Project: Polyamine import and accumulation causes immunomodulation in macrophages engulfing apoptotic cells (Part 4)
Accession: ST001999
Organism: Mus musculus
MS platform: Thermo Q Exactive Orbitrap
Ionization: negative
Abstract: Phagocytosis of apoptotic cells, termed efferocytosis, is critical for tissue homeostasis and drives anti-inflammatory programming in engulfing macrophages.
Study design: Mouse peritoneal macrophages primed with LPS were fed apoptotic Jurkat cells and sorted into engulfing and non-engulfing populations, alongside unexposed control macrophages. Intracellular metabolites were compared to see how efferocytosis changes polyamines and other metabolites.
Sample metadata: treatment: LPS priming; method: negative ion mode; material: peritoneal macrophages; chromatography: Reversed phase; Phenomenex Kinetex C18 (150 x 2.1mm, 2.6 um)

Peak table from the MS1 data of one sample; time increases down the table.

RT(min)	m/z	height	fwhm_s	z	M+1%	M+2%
0.55	138.969	7.5e4	3	-	-	-
0.55	391.008	5.9e4	2	-	-	-
0.55	553.021	5.9e4	2	-	-	-
0.55	299.019	5.6e4	3	-	-	-
0.55	402.994	5.6e4	5	-	-	-
0.55	192.958	5.3e4	2	-	-	-
0.55	211.987	4.8e4	2	-	-	-
0.55	500.930	4.5e4	2	-	-	-
0.55	778.852	4.3e4	4	-	-	-
0.55	779.025	3.7e4	2	-	-	-
0.55	660.907	1.5e5	3	1	16	-
0.55	130.050	1.4e5	4	-	-	-
0.55	543.958	1.3e5	4	-	-	-
0.55	494.968	1.1e5	2	-	-	-
0.55	111.007	9.4e4	5	-	-	-
0.55	134.949	8.7e4	1	-	-	-
0.55	427.926	8.2e4	2	-	-	-
0.55	592.026	7.5e4	2	-	-	-
0.55	623.963	6.8e4	4	-	-	-
0.55	641.934	6.6e4	5	-	-	-
0.55	758.883	6.6e4	3	-	-	-
0.55	176.825	6.6e4	2	-	-	-
0.55	143.081	6.4e4	3	-	-	-
0.55	273.073	6.3e4	3	-	-	-
0.55	280.962	6.3e4	2	-	-	-
0.55	302.533	5.2e4	6	-	-	-
0.55	592.945	5.0e4	2	-	-	-
0.55	365.006	4.8e4	2	-	-	-
0.55	464.953	4.8e4	3	-	-	-
0.55	156.029	4.7e4	3	-	-	-
0.55	313.052	4.4e4	4	-	-	-
0.55	175.495	4.4e4	4	-	-	-
0.55	454.967	4.1e4	2	-	-	-
0.55	379.971	4.1e4	2	-	-	-
0.55	427.508	3.9e4	3	-	-	-
0.55	345.025	3.6e4	3	-	-	-
0.55	387.005	3.3e4	3	-	-	-
0.55	171.076	2.9e4	4	-	-	-
0.55	436.965	2.9e4	3	-	-	-
0.56	245.077	1.4e5	3	-	-	-
